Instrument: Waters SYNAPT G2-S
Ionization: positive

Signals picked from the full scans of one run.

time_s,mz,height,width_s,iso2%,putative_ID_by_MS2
565,827.5376,5.5e3,68,-,
565,756.5508,4.2e3,25,-,
568,742.4736,3.9e4,18,-,
568,686.4456,3.7e4,22,-,
568,664.4312,3.5e4,30,-,
568,395.3662,2.3e4,27,-,
568,737.4823,2.2e4,39,-,
568,767.4788,1.7e4,21,-,
568,755.4790,1.3e4,39,-,
568,789.4974,1.2e4,30,-,
568,655.4201,1.2e4,22,-,
568,760.4996,1.2e4,21,-,
568,828.5474,9.3e3,52,-,
568,830.5183,9.0e3,34,-,
568,745.9656,8.1e3,21,-,
568,825.5530,7.0e3,25,-,
568,674.4229,5.6e3,21,-,
568,754.4920,5.2e3,39,-,
573,782.5673,6.1e5,43,-,
573,524.3697,5.2e5,21,-,LPC 18:0; C26H54NO7P [M+H]+
573,804.5493,2.1e5,27,-,
573,808.5816,9.0e4,52,22,
573,786.5981,7.7e4,48,-,C44H85NO8P+
573,820.5234,6.0e4,30,-,
573,813.6822,3.0e4,48,27,
573,737.4759,2.7e4,21,-,
573,738.4654,2.3e4,30,57,
573,810.5233,2.2e4,21,-,
573,846.5404,1.6e4,35,-,
573,832.5337,1.6e4,21,-,
573,787.6664,1.5e4,43,-,
573,812.6132,1.5e4,47,-,
573,792.5011,1.5e4,16,45,
573,708.4498,1.4e4,34,-,
573,808.5085,1.4e4,30,-,
573,831.5665,1.4e4,44,-,
573,729.4553,1.3e4,21,-,
573,839.5407,1.3e4,25,-,
573,823.5183,1.2e4,18,-,
573,754.4787,1.2e4,21,-,
573,840.5297,1.2e4,25,-,
573,726.4641,1.2e4,34,-,
573,780.5049,1.1e4,60,-,
573,744.4651,1.1e4,26,-,
573,837.5281,1.1e4,30,-,
573,741.4604,1.0e4,34,-,
573,650.4088,9.9e3,18,-,
573,756.4703,9.8e3,21,-,
573,834.5964,9.5e3,44,-,
573,806.5017,9.2e3,25,-,
573,733.4705,9.2e3,25,-,
573,835.6655,8.9e3,21,-,
573,736.4779,8.8e3,39,-,
573,765.4959,8.7e3,26,-,
573,805.5001,8.6e3,43,-,
573,777.4876,8.2e3,34,-,
573,727.4478,7.7e3,21,-,
573,744.5511,7.5e3,43,-,
573,718.4630,7.5e3,34,-,
573,762.5920,7.3e3,43,-,
573,699.4434,6.2e3,124,-,
573,785.6501,5.5e3,43,-,
573,733.7932,5.0e3,16,-,
573,802.0223,4.4e3,26,-,
577,715.4647,2.5e4,21,-,
577,788.5109,2.1e4,25,-,
577,693.4488,1.9e4,25,-,
577,797.4983,1.7e4,21,-,
577,828.5385,1.6e4,43,-,
577,766.4945,1.5e4,25,-,
577,724.4502,1.5e4,27,-,
577,757.4826,1.4e4,21,-,
577,711.4526,1.4e4,30,-,
577,746.4698,1.4e4,21,-,
577,782.4950,1.4e4,30,-,
577,811.5091,1.3e4,34,-,
577,761.4818,1.3e4,30,-,
577,763.4795,1.3e4,21,-,
577,835.5285,1.2e4,21,-,
577,800.5060,1.2e4,30,94,
577,814.5168,1.2e4,34,-,
577,820.5837,1.2e4,25,-,
577,713.4586,1.2e4,21,-,
577,720.4525,1.2e4,18,-,
577,748.4685,1.2e4,25,-,
577,749.4690,1.2e4,16,-,
577,722.4623,1.1e4,30,-,
577,747.4782,1.1e4,16,-,
577,750.4710,1.0e4,18,-,
577,691.4346,1.0e4,30,-,
577,764.4812,1.0e4,35,-,
577,734.4626,1.0e4,25,-,
577,826.5144,1.0e4,30,-,
577,779.4831,1.0e4,18,-,
577,660.4121,1.0e4,21,-,
577,748.5259,9.9e3,18,-,
577,706.4420,9.9e3,30,-,
577,704.4519,9.8e3,30,-,
577,843.5403,9.1e3,39,-,
577,751.4888,9.0e3,30,-,
